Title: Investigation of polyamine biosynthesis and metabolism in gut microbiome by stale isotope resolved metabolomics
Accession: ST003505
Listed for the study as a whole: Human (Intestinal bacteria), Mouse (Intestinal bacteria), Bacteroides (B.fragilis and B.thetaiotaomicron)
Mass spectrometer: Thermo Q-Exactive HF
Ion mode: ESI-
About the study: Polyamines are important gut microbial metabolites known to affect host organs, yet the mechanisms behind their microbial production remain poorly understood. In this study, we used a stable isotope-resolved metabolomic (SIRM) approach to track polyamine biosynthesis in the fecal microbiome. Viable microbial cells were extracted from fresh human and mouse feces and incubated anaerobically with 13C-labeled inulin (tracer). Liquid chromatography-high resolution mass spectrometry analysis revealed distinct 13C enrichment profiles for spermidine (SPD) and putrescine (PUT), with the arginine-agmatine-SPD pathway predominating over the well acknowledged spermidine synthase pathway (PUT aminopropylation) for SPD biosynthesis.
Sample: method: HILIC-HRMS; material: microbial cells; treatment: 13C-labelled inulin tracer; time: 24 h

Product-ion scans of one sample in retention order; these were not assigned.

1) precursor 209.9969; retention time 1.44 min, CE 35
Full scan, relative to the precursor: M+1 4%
166.052=100
68.993=85
166.991=26
200.910=22
72.904=20
149.902=19
74.093=17

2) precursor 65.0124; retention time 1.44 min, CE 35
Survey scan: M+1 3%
65.012=100
64.005=1
63.991=1

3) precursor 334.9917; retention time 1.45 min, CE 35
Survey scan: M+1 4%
68.994=100
166.991=85
312.911=5
206.948=5
188.936=5
294.901=3

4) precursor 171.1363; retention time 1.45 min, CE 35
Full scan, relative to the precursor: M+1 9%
171.136=100
127.074=6
96.958=1

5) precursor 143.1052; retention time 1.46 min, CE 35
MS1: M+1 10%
143.105=100
99.924=5
99.043=4
100.923=1
78.998=1
120.071=1
86.983=1

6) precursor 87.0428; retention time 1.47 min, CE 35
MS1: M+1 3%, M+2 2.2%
87.043=100
85.998=6
87.007=2
86.023=1

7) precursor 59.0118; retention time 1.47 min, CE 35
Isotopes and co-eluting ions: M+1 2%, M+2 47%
59.012=100
57.974=1

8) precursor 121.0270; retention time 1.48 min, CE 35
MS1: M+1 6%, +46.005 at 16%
93.032=100
121.027=40
94.036=6

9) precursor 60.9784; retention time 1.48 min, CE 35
60.991=100

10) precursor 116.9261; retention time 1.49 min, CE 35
116.926=100
99.923=14
60.991=8
72.968=2
73.027=1
100.923=1

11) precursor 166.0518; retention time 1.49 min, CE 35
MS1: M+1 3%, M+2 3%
68.994=100

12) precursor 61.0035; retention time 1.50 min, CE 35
60.991=100

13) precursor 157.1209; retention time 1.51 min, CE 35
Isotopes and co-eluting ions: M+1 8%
157.121=100
97.063=1
113.058=1
116.926=1
90.969=1

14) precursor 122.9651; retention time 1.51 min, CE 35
56.994=100
52.017=27
59.983=25
94.036=21
80.012=21
95.011=8
122.965=3
94.978=3
114.963=2

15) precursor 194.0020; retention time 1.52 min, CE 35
166.991=100
68.993=34
130.990=30
86.053=23
176.893=23
120.951=18

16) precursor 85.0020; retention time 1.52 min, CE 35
85.002=100
57.991=5

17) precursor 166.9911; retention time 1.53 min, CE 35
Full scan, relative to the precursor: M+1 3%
68.994=100
166.991=5

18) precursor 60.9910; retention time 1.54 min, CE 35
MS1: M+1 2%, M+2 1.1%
60.991=100

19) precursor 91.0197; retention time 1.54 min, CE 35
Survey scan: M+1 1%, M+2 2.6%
74.989=100
91.020=34
75.960=7
59.965=6
75.988=4

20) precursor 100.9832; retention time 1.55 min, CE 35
56.994=100
60.991=42
61.986=15

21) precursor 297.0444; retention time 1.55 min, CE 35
297.044=100
149.007=82
264.982=52
281.013=30
282.993=10
265.982=8
282.013=6
150.007=4
223.026=4
92.999=3

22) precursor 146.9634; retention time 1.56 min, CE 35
61.986=100
68.994=5

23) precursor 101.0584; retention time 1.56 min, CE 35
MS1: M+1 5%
101.058=100
56.994=49
60.991=20
61.986=6

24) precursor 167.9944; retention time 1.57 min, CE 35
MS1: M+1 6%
68.994=100
69.997=3

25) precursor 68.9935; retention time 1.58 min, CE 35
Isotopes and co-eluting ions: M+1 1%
68.994=100
68.012=1

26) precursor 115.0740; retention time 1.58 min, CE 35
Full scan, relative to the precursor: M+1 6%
115.074=100
83.012=28
71.012=18
97.929=1
59.012=1
71.048=1
54.068=1

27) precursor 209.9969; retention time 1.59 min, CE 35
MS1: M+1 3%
68.994=100
166.052=93
166.991=57
75.005=26
171.855=23
164.835=22

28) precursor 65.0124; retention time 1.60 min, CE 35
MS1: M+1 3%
65.012=100
64.005=1
63.990=1

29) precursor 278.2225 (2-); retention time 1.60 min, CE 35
278.222=100
221.152=14
71.011=3
127.074=2
141.090=2
455.388=1
207.137=1
469.399=1
195.136=1
441.370=1
305.246=1
413.337=1
181.121=1
192.988=1
222.155=1
401.336=1
188.128=1
169.121=1
235.166=1
359.291=1
210.873=1
378.013=1
188.937=1
81.532=1

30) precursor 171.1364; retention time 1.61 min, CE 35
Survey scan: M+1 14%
171.137=100
127.074=6
96.958=1
78.916=1

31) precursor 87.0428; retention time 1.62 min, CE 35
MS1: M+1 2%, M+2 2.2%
87.043=100
78.046=1
52.012=1

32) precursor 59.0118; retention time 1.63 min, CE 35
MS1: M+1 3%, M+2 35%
59.012=100
57.974=1

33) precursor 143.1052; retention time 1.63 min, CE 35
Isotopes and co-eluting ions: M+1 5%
143.105=100
99.923=4
99.043=3
83.011=2
100.924=1
112.905=1
126.041=1

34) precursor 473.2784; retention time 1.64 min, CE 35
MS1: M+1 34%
473.279=100
205.157=6
457.247=3
267.113=1
458.251=1

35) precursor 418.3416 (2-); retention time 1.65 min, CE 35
418.341=100
387.341=29
387.843=18
388.348=18
277.215=17
279.230=9
409.336=8
386.333=8
386.835=7
409.838=7
410.344=6
278.219=4
408.830=3
195.136=3
415.355=3
221.152=2
429.370=2
487.375=2
127.074=2
408.329=2
396.348=2
141.089=1
181.120=1
239.198=1
280.234=1
71.012=1
237.183=1
373.307=1

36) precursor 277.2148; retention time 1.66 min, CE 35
277.215=100
221.152=14
71.012=4
207.137=3
181.121=3
127.074=3
275.199=3
141.090=3
235.168=1
195.137=1
113.058=1
237.183=1
59.012=1
263.199=1
99.043=1
59.983=1
169.120=1
249.183=1
222.155=1
103.960=1

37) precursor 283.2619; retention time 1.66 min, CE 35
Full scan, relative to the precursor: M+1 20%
283.262=100
283.197=1
282.250=1
283.327=1
283.209=1

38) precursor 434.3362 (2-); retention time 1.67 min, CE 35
434.336=100
152.993=36
425.331=22
78.957=16
277.215=13
171.100=13
425.833=12
295.225=10
239.235=10
293.210=9
426.338=9
279.230=6
265.251=6
211.132=5
424.323=5
424.825=5
195.137=4
278.219=4
403.335=4
223.132=3
221.152=3
294.214=3
275.199=3
416.324=3
394.331=3
171.004=2
286.220=2
404.343=2

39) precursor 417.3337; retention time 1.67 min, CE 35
417.334=100
277.215=35
387.341=32
386.334=29
386.836=18
408.328=13
279.230=10
409.337=10
278.219=8
385.826=6
408.830=6
275.199=5
385.325=5
221.152=4
127.074=4
71.012=4
407.824=3
195.136=3
413.339=3
141.089=2
415.354=2
152.994=2
181.121=2
396.345=1
373.309=1
78.957=1
169.120=1
407.322=1

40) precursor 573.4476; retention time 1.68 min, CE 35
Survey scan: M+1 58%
573.448=100
555.436=21
511.447=9
277.215=8
279.231=7
295.225=6
493.437=5
223.132=5
556.439=5
537.427=5
293.210=4
171.100=3
78.957=3
195.137=3
125.095=2
538.431=2
152.993=2
411.360=2
564.441=1
401.338=1
389.340=1
512.450=1
113.095=1
275.199=1
61.986=1
59.012=1
71.012=1
278.219=1

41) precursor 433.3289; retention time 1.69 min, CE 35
433.328=100
152.993=33
424.324=30
425.332=25
277.215=23
78.957=19
171.100=17
293.210=16
424.824=14
295.225=12
239.235=10
227.046=10
279.231=9
402.329=7
423.816=7
221.152=6
211.132=6
195.136=6
275.199=5
265.252=5
278.220=5
402.830=5
125.095=5
403.333=5
415.318=5
423.316=4
294.215=4
185.116=4

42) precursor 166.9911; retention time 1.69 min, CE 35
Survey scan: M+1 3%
68.994=100
166.991=5

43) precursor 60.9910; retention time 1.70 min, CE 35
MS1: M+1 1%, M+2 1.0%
60.991=100

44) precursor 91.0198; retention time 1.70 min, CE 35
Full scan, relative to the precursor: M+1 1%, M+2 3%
74.989=100
91.020=31
75.960=7
59.965=5
75.988=4

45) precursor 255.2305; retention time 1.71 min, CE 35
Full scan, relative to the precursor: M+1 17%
255.230=100
253.215=1

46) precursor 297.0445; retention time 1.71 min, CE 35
149.007=100
297.045=99
264.982=52
281.014=31
282.993=12
265.982=11
79.955=8
150.007=6
282.014=5
223.026=5
92.999=4
74.988=3

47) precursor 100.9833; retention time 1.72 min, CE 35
56.994=100
60.991=35

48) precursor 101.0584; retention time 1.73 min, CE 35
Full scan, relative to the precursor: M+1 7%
101.058=100
56.994=30
60.991=12

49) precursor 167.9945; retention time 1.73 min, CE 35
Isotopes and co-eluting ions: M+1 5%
68.994=100
69.997=3

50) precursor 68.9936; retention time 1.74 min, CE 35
68.994=100
50.002=1

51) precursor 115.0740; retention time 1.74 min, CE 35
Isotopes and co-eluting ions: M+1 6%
115.074=100
83.012=25
71.012=15
59.012=1
84.015=1
97.929=1
